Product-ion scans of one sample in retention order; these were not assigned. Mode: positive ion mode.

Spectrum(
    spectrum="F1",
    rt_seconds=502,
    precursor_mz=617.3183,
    mz_array=[167.0727, 179.0719, 259.0394, 269.1413, 275.0350, 315.1029, 317.1773, 331.0990, 331.9575, 333.1151, 351.9687, 353.9626, 389.1804, 393.9779, 413.9847, 415.9790, 455.9977, 457.9889, 476.0017, 477.9975, 540.0158, 543.2477, 558.0284, 561.2546, 613.9340, 614.4370, 615.4368, 617.3188],
    intensity_array=[8, 11, 16, 25, 13, 32, 5, 8, 6, 7, 6, 5, 13, 14, 8, 11, 17, 5, 16, 22, 60, 6, 23, 12, 7, 7, 9, 100]
)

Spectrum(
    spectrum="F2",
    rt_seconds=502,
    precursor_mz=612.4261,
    mz_array=[89.0633, 99.0851, 117.0936, 133.0876, 175.1382, 180.9939, 186.1307, 189.1678, 209.0627, 255.1599, 259.0418, 269.1405, 283.2700, 284.2742, 315.1009, 317.1797, 331.2161, 337.1143, 389.1754, 389.2684, 417.2451, 505.3395, 609.3452, 609.4152, 609.9215, 610.3483, 610.4061, 612.4274],
    intensity_array=[1, 2, 5, 2, 3, 4, 1, 1, 2, 2, 2, 1, 8, 2, 2, 3, 2, 2, 1, 1, 1, 1, 7, 2, 2, 3, 1, 100]
)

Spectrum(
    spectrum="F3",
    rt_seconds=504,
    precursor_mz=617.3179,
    mz_array=[167.0726, 177.0332, 179.0714, 195.0668, 259.0403, 269.1423, 275.0338, 315.1026, 317.1788, 331.1045, 333.1120, 351.1504, 351.9703, 389.1756, 393.9754, 413.9866, 415.9790, 455.9949, 476.0036, 477.9984, 540.0179, 543.2432, 558.0290, 561.2556, 613.9324, 614.4329, 615.4438, 617.3188],
    intensity_array=[7, 4, 8, 4, 14, 30, 8, 28, 4, 8, 4, 5, 6, 21, 10, 7, 7, 11, 9, 20, 67, 7, 24, 16, 8, 9, 8, 100]
)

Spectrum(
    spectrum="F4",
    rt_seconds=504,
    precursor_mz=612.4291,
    mz_array=[117.0942, 133.0904, 155.0723, 157.1261, 175.1396, 179.0717, 180.9948, 233.1798, 259.0418, 269.1437, 313.2031, 315.1037, 317.1827, 331.2199, 389.1758, 389.2542, 409.1383, 447.2982, 465.2007, 487.1817, 505.3535, 561.2601, 563.3917, 609.3318, 609.4296, 610.3592, 610.4146, 612.4268],
    intensity_array=[3, 1, 2, 2, 3, 3, 5, 2, 2, 3, 2, 5, 3, 3, 2, 2, 1, 2, 1, 2, 2, 2, 2, 2, 3, 3, 3, 100]
)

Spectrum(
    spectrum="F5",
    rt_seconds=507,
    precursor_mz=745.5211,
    mz_array=[89.0619, 133.0896, 177.1121, 251.0638, 309.2845, 310.2873, 311.2924, 337.1104, 411.3678, 742.4867, 743.4301, 743.5045, 745.5193],
    intensity_array=[1, 1, 1, 1, 4, 4, 2, 3, 1, 1, 1, 3, 100]
)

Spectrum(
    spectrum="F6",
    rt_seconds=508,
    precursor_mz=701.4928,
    mz_array=[89.0616, 119.0551, 133.0893, 309.2881, 310.2894, 311.2886, 365.1438, 699.4799, 701.4930],
    intensity_array=[1, 1, 1, 2, 3, 1, 1, 1, 100]
)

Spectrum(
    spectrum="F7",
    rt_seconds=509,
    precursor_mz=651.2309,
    mz_array=[309.2857, 310.2906, 337.1114, 338.1148, 339.1154],
    intensity_array=[36, 5, 100, 18, 3]
)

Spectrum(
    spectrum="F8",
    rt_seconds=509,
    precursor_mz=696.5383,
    mz_array=[89.0620, 133.0900, 177.1189, 309.2847, 310.2890, 679.5131, 692.8492, 693.3521, 693.4747, 693.8504, 694.3532],
    intensity_array=[6, 7, 3, 100, 20, 3, 12, 22, 4, 12, 6]
)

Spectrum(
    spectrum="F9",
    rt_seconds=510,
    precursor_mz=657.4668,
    mz_array=[133.0898, 177.1204, 178.1178, 309.2856, 310.2889, 311.2920, 337.1144, 375.2107, 654.4534, 655.2936, 655.4637, 657.4677],
    intensity_array=[1, 1, 1, 1, 2, 2, 1, 1, 1, 1, 1, 100]
)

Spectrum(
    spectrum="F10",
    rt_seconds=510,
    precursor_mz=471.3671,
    mz_array=[119.0875, 133.1052, 135.1211, 212.9561, 217.1292, 285.1934, 454.3466, 469.3744, 471.3730],
    intensity_array=[6, 5, 5, 5, 6, 5, 5, 22, 100]
)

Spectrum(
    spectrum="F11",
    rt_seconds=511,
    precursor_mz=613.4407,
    mz_array=[309.2848, 310.2902, 311.2952, 317.1748, 337.1095, 427.3665, 611.4158, 611.9186, 613.4401],
    intensity_array=[1, 2, 1, 2, 1, 1, 11, 7, 100]
)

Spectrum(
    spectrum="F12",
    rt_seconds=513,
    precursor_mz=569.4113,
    mz_array=[567.3739, 567.4448, 569.4124],
    intensity_array=[2, 2, 100]
)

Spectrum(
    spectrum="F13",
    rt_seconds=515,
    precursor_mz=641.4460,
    mz_array=[117.0930, 175.1370, 177.1117, 186.1270, 227.1192, 297.2850, 313.2056, 325.2034, 331.2128, 337.1124, 389.2578, 447.3073, 545.3499, 563.3835, 621.4298, 625.4437, 638.4445, 639.4366, 639.5014, 641.4465],
    intensity_array=[4, 3, 1, 1, 1, 2, 1, 8, 2, 4, 4, 2, 1, 2, 1, 1, 2, 3, 2, 100]
)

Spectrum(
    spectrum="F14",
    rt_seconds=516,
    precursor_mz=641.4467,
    mz_array=[99.0833, 115.0779, 117.0934, 118.0961, 175.1372, 215.1484, 233.1829, 303.1453, 304.1507, 305.1644, 313.2055, 325.2052, 326.2068, 331.1986, 331.2168, 337.1104, 338.1174, 389.2578, 447.3014, 448.3044, 505.3503, 506.3458, 563.3895, 621.4244, 622.4516, 638.4515, 639.4348, 641.4471],
    intensity_array=[2, 1, 1, 1, 3, 1, 2, 5, 2, 2, 1, 3, 2, 1, 2, 4, 1, 2, 3, 1, 2, 1, 2, 2, 1, 1, 2, 100]
)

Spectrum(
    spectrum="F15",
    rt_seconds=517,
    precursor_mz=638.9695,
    mz_array=[99.0817, 115.0791, 117.0937, 157.1099, 168.0812, 175.1374, 186.1271, 233.1794, 255.1619, 283.2720, 303.1457, 304.1593, 313.2057, 325.2048, 331.2151, 332.2210, 337.1107, 338.1084, 389.2575, 447.3015, 448.2941, 503.3313, 505.3424, 506.3450, 563.3776, 621.4308, 635.4661, 637.4526],
    intensity_array=[23, 26, 85, 30, 18, 55, 21, 56, 25, 30, 100, 18, 31, 80, 30, 16, 63, 22, 35, 50, 20, 21, 42, 18, 47, 20, 22, 45]
)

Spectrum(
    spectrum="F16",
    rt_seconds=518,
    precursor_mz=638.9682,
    mz_array=[99.0837, 115.0779, 117.0937, 127.1157, 157.1079, 157.1260, 175.1364, 233.1776, 303.1500, 304.1503, 305.1693, 325.2039, 326.2076, 331.2141, 337.1122, 389.2557, 447.3020, 463.2728, 505.3466, 506.3523, 563.3836, 621.4274, 622.4463, 635.5137, 637.4481],
    intensity_array=[21, 22, 83, 19, 38, 30, 62, 41, 56, 27, 35, 100, 26, 38, 88, 50, 65, 17, 67, 17, 35, 41, 18, 25, 62]
)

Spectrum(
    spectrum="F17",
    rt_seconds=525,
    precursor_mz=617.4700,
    mz_array=[287.9480, 289.9479, 290.0155, 317.1788, 331.9608, 337.1109, 351.9659, 353.9512, 373.9662, 391.9751, 393.9760, 395.9756, 411.9866, 413.9816, 415.9808, 427.3612, 455.9935, 457.9920, 476.0021, 477.9961, 494.0215, 540.0146, 558.0258, 602.0338, 614.4710, 615.4285, 615.4670, 617.4712],
    intensity_array=[3, 4, 3, 3, 6, 5, 4, 4, 4, 4, 17, 3, 3, 9, 8, 3, 11, 6, 16, 29, 3, 68, 24, 3, 3, 4, 5, 100]
)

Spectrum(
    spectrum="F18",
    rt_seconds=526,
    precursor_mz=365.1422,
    mz_array=[95.0868, 109.1031, 131.0892, 133.1047, 145.1044, 147.1179, 159.1206, 243.1050, 365.1422],
    intensity_array=[4, 4, 4, 7, 12, 3, 8, 3, 100]
)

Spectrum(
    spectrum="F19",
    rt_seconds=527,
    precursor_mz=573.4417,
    mz_array=[149.0625, 261.1121, 337.0698, 337.1113, 338.1138, 365.1399, 571.4014, 571.4272, 573.4427],
    intensity_array=[2, 5, 2, 14, 2, 4, 3, 5, 100]
)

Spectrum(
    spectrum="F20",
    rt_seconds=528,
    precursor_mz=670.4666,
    mz_array=[117.0934, 157.1053, 175.1373, 186.1252, 233.1786, 255.1625, 313.1945, 331.2104, 337.1092, 365.1454, 371.2471, 389.2527, 390.2610, 429.2894, 447.3016, 448.2969, 505.3439, 506.3426, 563.3824, 621.4263, 622.4218, 623.4368, 667.4670, 667.5219, 668.4306, 668.5157, 670.4678],
    intensity_array=[3, 2, 2, 1, 2, 1, 1, 1, 1, 1, 1, 3, 1, 1, 5, 1, 3, 1, 1, 1, 1, 1, 1, 4, 1, 2, 100]
)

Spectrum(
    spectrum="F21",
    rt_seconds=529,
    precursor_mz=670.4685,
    mz_array=[117.0943, 133.0869, 157.1072, 175.1376, 177.1181, 186.1254, 215.1476, 233.1812, 313.2047, 331.2148, 337.1136, 365.1425, 371.2459, 389.2589, 390.2620, 407.2109, 447.2990, 505.3436, 506.3418, 545.3785, 563.3874, 564.3769, 621.4219, 667.3956, 667.4593, 667.5173, 668.5259, 670.4666],
    intensity_array=[3, 1, 2, 2, 1, 1, 1, 2, 2, 1, 1, 1, 1, 3, 1, 3, 3, 3, 1, 1, 3, 1, 2, 1, 2, 2, 1, 100]
)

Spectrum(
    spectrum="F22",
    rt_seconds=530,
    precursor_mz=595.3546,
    mz_array=[133.0910, 261.1331, 337.1145, 463.2033, 465.2192, 466.2264, 483.2357, 493.2886, 539.2892, 540.2936, 592.4370, 593.2759, 593.3406, 593.4161, 595.3561],
    intensity_array=[2, 2, 2, 1, 3, 1, 1, 2, 17, 2, 2, 2, 11, 4, 100]
)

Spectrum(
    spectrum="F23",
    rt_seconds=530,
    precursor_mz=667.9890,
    mz_array=[99.0823, 115.0775, 117.0941, 157.1066, 175.1362, 177.1176, 186.1281, 215.1485, 233.1777, 255.1637, 291.2198, 313.2085, 325.2021, 331.2154, 337.1105, 371.2498, 389.2591, 390.2647, 429.2938, 447.2993, 487.3300, 505.3424, 506.3517, 563.3820, 621.4254, 622.4276, 665.4916, 666.4560],
    intensity_array=[53, 19, 74, 51, 100, 20, 27, 21, 55, 23, 24, 55, 18, 52, 26, 33, 81, 24, 23, 97, 23, 64, 27, 60, 18, 21, 36, 21]
)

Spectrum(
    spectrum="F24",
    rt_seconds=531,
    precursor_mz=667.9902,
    mz_array=[89.0615, 99.0813, 115.0782, 117.0930, 123.1166, 157.1073, 157.1257, 175.1362, 177.1175, 186.1280, 233.1824, 280.2624, 313.2075, 326.2133, 331.2110, 337.1086, 365.1380, 371.2397, 389.2591, 407.2112, 447.2995, 448.3067, 505.3401, 506.3460, 563.3842, 621.4308, 665.4043, 665.5092],
    intensity_array=[22, 21, 46, 100, 17, 35, 36, 72, 19, 39, 46, 18, 26, 20, 31, 24, 38, 17, 80, 29, 92, 18, 49, 34, 47, 51, 24, 65]
)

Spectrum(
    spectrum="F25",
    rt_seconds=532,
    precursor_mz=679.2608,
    mz_array=[337.1103, 338.1137, 365.1425, 366.1461, 367.1487],
    intensity_array=[57, 10, 100, 27, 4]
)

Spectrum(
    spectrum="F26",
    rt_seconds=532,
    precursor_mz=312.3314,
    mz_array=[71.0513, 88.0775, 105.0357, 149.0623, 242.2865, 310.3134, 312.3310],
    intensity_array=[1, 15, 10, 24, 1, 3, 100]
)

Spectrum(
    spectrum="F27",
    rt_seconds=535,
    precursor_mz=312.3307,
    mz_array=[105.0360, 116.9750, 128.9668, 135.0826, 139.9903, 141.9854, 149.0619, 175.1510, 312.3298],
    intensity_array=[44, 11, 5, 11, 10, 6, 100, 6, 46]
)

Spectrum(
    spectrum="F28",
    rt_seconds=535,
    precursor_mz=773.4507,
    mz_array=[337.1099, 338.1131, 459.3305, 460.3351, 461.3362],
    intensity_array=[22, 6, 100, 30, 5]
)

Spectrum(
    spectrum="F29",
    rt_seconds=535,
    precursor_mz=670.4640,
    mz_array=[115.0783, 157.1248, 197.0127, 215.0232, 271.0835, 311.1956, 311.3017, 325.2082, 365.1436, 387.2380, 459.3313, 460.3289, 503.3224, 619.4137, 666.7621, 667.0874, 667.4367, 667.4828, 667.5218, 668.4744, 668.5267, 670.4652],
    intensity_array=[8, 4, 6, 7, 4, 6, 4, 4, 5, 5, 14, 8, 4, 3, 4, 4, 5, 7, 10, 4, 6, 100]
)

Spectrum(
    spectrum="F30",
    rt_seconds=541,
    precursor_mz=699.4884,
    mz_array=[99.0810, 115.0781, 117.0938, 157.1061, 175.1381, 186.1269, 215.1480, 233.1776, 313.2024, 331.2159, 337.1120, 371.2538, 389.2570, 445.2832, 447.2998, 448.3064, 505.3429, 506.3433, 561.3707, 563.3868, 564.3872, 621.4291, 622.4307, 679.4728, 680.4745, 696.4860, 697.4898, 699.4889],
    intensity_array=[1, 1, 5, 2, 2, 3, 1, 2, 1, 2, 1, 1, 4, 1, 4, 1, 3, 1, 1, 2, 1, 3, 1, 2, 1, 1, 1, 100]
)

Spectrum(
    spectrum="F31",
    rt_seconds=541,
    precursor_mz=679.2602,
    mz_array=[87.0451, 108.0885, 115.0782, 117.0924, 175.1362, 337.1097, 338.1140, 365.1418, 366.1449, 367.1476, 677.4032, 677.4676],
    intensity_array=[5, 5, 4, 8, 5, 45, 9, 100, 22, 4, 4, 3]
)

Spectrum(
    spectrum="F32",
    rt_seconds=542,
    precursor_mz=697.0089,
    mz_array=[81.0324, 87.0454, 99.0820, 115.0768, 117.0927, 157.1057, 157.1257, 175.1352, 186.1273, 215.1665, 233.1807, 255.1613, 313.2029, 331.2136, 371.2432, 389.2573, 447.2982, 448.2994, 505.3427, 506.3520, 563.3823, 621.4229, 622.4301, 679.4766, 693.4724, 693.6286, 694.4658, 695.4825],
    intensity_array=[20, 18, 17, 30, 69, 38, 47, 86, 30, 20, 37, 19, 27, 40, 31, 100, 84, 24, 84, 24, 56, 33, 20, 32, 24, 18, 54, 34]
)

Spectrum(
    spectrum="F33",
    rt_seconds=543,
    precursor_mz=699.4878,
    mz_array=[81.0350, 99.0824, 115.0779, 117.0930, 157.1092, 157.1241, 175.1355, 184.0769, 186.1255, 215.1515, 233.1796, 244.1729, 313.2024, 331.2154, 389.2580, 390.2628, 447.2965, 448.2988, 503.3261, 505.3438, 506.3418, 507.3469, 563.3868, 564.3857, 621.4266, 679.4606, 697.4724, 699.4877],
    intensity_array=[1, 1, 1, 5, 1, 2, 3, 1, 1, 1, 2, 1, 1, 1, 4, 1, 4, 2, 1, 4, 1, 1, 3, 1, 3, 2, 1, 100]
)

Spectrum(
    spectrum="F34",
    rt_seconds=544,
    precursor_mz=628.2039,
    mz_array=[91.0584, 143.1083, 149.0498, 167.0557, 223.0677, 224.0669, 225.0456, 266.9992, 281.0559, 285.0136, 286.0118, 287.0160, 297.0883, 299.0659, 300.0673, 301.0654, 355.0741, 356.0755, 357.0713, 359.0334, 360.0351, 361.0358, 371.1060, 373.1033, 421.3507, 429.0964, 445.1222, 625.0446],
    intensity_array=[5, 8, 5, 8, 59, 14, 26, 8, 6, 40, 5, 6, 14, 53, 17, 6, 100, 27, 25, 27, 7, 7, 18, 7, 5, 14, 7, 8]
)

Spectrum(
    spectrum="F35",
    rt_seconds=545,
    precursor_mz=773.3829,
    mz_array=[89.0613, 133.0892, 144.0809, 147.0497, 163.0808, 166.0909, 177.1148, 184.0774, 207.1068, 239.0999, 337.1125, 365.1401, 459.3289, 769.5137, 769.5880, 770.0201, 770.5619, 771.5050, 771.5687, 773.3839],
    intensity_array=[16, 12, 7, 4, 6, 5, 11, 9, 6, 4, 13, 6, 8, 6, 4, 7, 5, 9, 9, 100]
)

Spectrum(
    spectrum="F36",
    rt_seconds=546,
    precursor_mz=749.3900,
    mz_array=[89.0614, 119.0550, 133.0882, 147.0513, 163.0807, 177.1114, 337.1136, 338.1133, 745.5594, 746.4903, 746.9929, 747.4927, 747.5649],
    intensity_array=[33, 21, 31, 21, 12, 15, 12, 9, 10, 96, 100, 70, 41]
)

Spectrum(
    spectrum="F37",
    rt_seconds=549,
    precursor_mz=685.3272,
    mz_array=[89.0616, 115.0771, 116.0810, 117.0955, 119.0548, 133.0878, 145.0705, 147.0500, 163.0835, 167.0576, 175.1361, 177.1163, 207.1075, 337.1098, 339.1242, 366.1440, 387.2462, 445.2869, 503.3275, 682.4935, 683.4247, 683.4971, 685.3298],
    intensity_array=[9, 9, 2, 4, 3, 7, 2, 4, 5, 3, 2, 2, 2, 4, 2, 2, 3, 3, 2, 4, 2, 3, 100]
)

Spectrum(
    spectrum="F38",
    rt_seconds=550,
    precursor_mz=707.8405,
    mz_array=[87.0466, 108.0873, 117.0951, 175.1372, 184.0772, 337.1079, 365.1409, 366.1454, 367.1502, 704.4624, 704.5471, 706.1653, 707.8389],
    intensity_array=[4, 8, 8, 8, 6, 3, 100, 23, 3, 3, 4, 3, 12]
)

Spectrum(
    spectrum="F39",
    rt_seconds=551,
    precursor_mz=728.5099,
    mz_array=[81.0329, 117.0933, 157.1045, 175.1368, 184.0775, 186.1262, 215.1515, 233.1784, 244.1668, 313.2094, 331.2148, 337.1087, 389.2580, 390.2601, 447.2973, 505.3418, 563.3822, 564.3938, 622.4250, 679.4700, 724.9736, 725.5036, 725.8428, 725.9935, 726.1771, 726.5149, 726.8400, 728.5075],
    intensity_array=[2, 5, 3, 5, 2, 4, 2, 3, 1, 1, 1, 2, 3, 2, 3, 3, 4, 1, 2, 2, 5, 12, 18, 3, 13, 6, 4, 100]
)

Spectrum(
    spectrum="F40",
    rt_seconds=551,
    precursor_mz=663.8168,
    mz_array=[87.0456, 89.0628, 117.0903, 119.0540, 133.0881, 147.0478, 175.1387, 325.2018, 337.1101, 365.1436, 660.5235, 661.4164, 661.4763, 661.9434, 663.8171],
    intensity_array=[7, 6, 5, 7, 6, 4, 4, 3, 6, 6, 6, 6, 6, 3, 100]
)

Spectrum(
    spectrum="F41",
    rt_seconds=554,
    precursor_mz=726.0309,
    mz_array=[99.0822, 108.0865, 115.0782, 117.0932, 157.1057, 157.1243, 175.1346, 186.1270, 215.1467, 233.1796, 244.1698, 313.2031, 331.2119, 337.1094, 371.2441, 389.2567, 447.2991, 448.3059, 505.3416, 563.3821, 564.3885, 621.4332, 622.4274, 679.4767, 680.4763, 723.4006, 724.4055, 724.4797],
    intensity_array=[29, 17, 26, 97, 43, 34, 84, 33, 25, 56, 17, 43, 52, 25, 18, 87, 100, 28, 78, 80, 38, 65, 30, 46, 25, 73, 39, 29]
)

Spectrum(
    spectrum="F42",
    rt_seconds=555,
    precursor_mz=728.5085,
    mz_array=[99.0819, 115.0772, 117.0928, 157.1065, 175.1358, 186.1275, 233.1794, 313.2021, 331.2177, 337.1086, 338.1159, 389.2570, 447.3005, 448.3020, 505.3409, 506.3398, 561.3669, 563.3841, 564.3862, 621.4224, 622.4290, 679.4692, 725.5064, 725.8432, 726.1770, 726.5102, 726.8437, 728.5084],
    intensity_array=[1, 2, 4, 3, 3, 2, 2, 1, 1, 6, 1, 4, 6, 1, 4, 1, 1, 3, 1, 3, 1, 3, 6, 7, 5, 3, 1, 100]
)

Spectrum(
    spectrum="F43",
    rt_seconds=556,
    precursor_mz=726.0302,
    mz_array=[81.0330, 99.0816, 115.0782, 117.0925, 157.1064, 157.1233, 175.1359, 186.1274, 215.1539, 233.1797, 244.1695, 313.1999, 331.2132, 337.1091, 371.2453, 389.2542, 447.2963, 448.3011, 467.3165, 503.3263, 505.3443, 506.3420, 563.3835, 621.4260, 679.4688, 680.4728, 723.4014, 724.4111],
    intensity_array=[15, 16, 34, 93, 34, 28, 71, 50, 22, 29, 15, 33, 23, 100, 20, 76, 68, 22, 15, 21, 62, 30, 56, 42, 47, 16, 34, 25]
)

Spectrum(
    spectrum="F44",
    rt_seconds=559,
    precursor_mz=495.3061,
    mz_array=[337.1163, 495.3056],
    intensity_array=[3, 100]
)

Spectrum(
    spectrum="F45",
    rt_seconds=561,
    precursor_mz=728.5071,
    mz_array=[87.0456, 115.0772, 117.0928, 175.1356, 184.0769, 186.1291, 331.2152, 337.1101, 387.2366, 389.2548, 447.2966, 505.3361, 563.3742, 619.4138, 621.4347, 679.4641, 725.3961, 725.4376, 725.5088, 725.6832, 725.8416, 726.0358, 726.1761, 726.4222, 726.5081, 726.8400, 726.9856, 728.5065],
    intensity_array=[3, 4, 4, 3, 4, 2, 3, 12, 3, 7, 4, 4, 3, 3, 3, 5, 5, 5, 46, 3, 66, 3, 48, 3, 29, 9, 2, 100]
)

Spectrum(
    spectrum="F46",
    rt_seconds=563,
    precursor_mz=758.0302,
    mz_array=[81.0335, 99.0829, 117.0933, 157.1059, 175.1353, 176.1398, 184.0754, 186.1299, 233.1780, 244.1679, 313.2040, 331.2119, 365.1440, 371.2429, 389.2561, 445.2364, 447.3015, 448.3016, 505.3424, 506.3414, 563.3860, 621.4266, 679.4708, 680.4641, 737.5205, 755.5639, 756.5212, 758.0317],
    intensity_array=[1, 2, 6, 2, 6, 1, 9, 2, 2, 1, 2, 2, 1, 1, 6, 1, 6, 1, 4, 1, 4, 4, 4, 1, 2, 2, 2, 100]
)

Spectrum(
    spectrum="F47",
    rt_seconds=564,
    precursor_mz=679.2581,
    mz_array=[337.1095, 338.1103, 365.1408, 366.1446, 367.1453, 677.4717],
    intensity_array=[49, 8, 100, 26, 5, 4]
)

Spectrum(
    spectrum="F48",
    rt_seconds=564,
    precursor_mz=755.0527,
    mz_array=[81.0346, 99.0824, 117.0941, 157.1060, 157.1244, 175.1354, 184.0761, 186.1265, 215.1474, 233.1783, 244.1682, 313.2033, 331.2132, 371.2466, 389.2562, 390.2609, 429.2918, 447.2998, 448.3022, 505.3387, 506.3410, 563.3804, 564.3893, 621.4259, 622.4321, 679.4743, 737.5119, 751.5382],
    intensity_array=[20, 27, 99, 88, 60, 100, 70, 78, 28, 64, 19, 27, 32, 22, 78, 20, 22, 83, 31, 82, 20, 61, 28, 68, 31, 48, 41, 21]
)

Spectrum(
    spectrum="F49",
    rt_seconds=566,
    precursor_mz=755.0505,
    mz_array=[99.0816, 115.0772, 117.0926, 157.1069, 157.1232, 175.1363, 184.0771, 186.1263, 215.1472, 233.1776, 244.1701, 313.2037, 331.2144, 389.2565, 390.2608, 429.2876, 447.2971, 448.3109, 505.3406, 506.3428, 563.3851, 564.3832, 621.4273, 622.4271, 679.4673, 680.4704, 737.5115, 738.5159],
    intensity_array=[22, 20, 97, 46, 35, 79, 29, 45, 22, 54, 19, 23, 22, 90, 17, 16, 95, 16, 100, 28, 65, 18, 74, 25, 55, 23, 44, 17]
)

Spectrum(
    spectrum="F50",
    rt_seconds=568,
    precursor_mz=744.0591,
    mz_array=[99.0821, 108.0882, 115.0765, 117.0928, 157.1077, 157.1245, 175.1360, 186.1277, 233.1776, 291.2197, 313.2039, 331.2135, 387.2401, 389.2546, 390.2592, 445.2828, 447.2975, 448.3021, 503.3214, 505.3393, 506.3425, 561.3686, 563.3849, 621.4260, 622.4367, 679.4682, 737.5131, 742.5047],
    intensity_array=[30, 22, 80, 100, 32, 53, 88, 24, 48, 18, 29, 42, 27, 73, 18, 28, 87, 18, 24, 71, 17, 21, 58, 54, 19, 55, 35, 19]
)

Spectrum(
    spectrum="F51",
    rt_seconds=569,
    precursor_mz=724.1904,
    mz_array=[117.0928, 157.1051, 157.1274, 175.1361, 186.1255, 233.1790, 313.2009, 342.2265, 380.2504, 389.2601, 409.2751, 409.7738, 438.2958, 438.7989, 447.2977, 448.2946, 467.3177, 467.8088, 496.3376, 505.3404, 525.3536, 554.8877, 563.3850, 621.4285, 679.4617, 720.4999, 720.9937, 721.4897],
    intensity_array=[67, 54, 55, 99, 52, 60, 52, 63, 59, 66, 100, 45, 83, 48, 83, 37, 86, 46, 67, 73, 79, 56, 47, 66, 60, 75, 96, 97]
)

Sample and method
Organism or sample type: Homo sapiens
Instrument: maXis
Preparation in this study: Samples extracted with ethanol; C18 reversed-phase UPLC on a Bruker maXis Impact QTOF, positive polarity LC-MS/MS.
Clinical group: healthy late preterm infant
Material: oral cavity swab
Method: C18 RP-UPLC maXis Impact positive mode
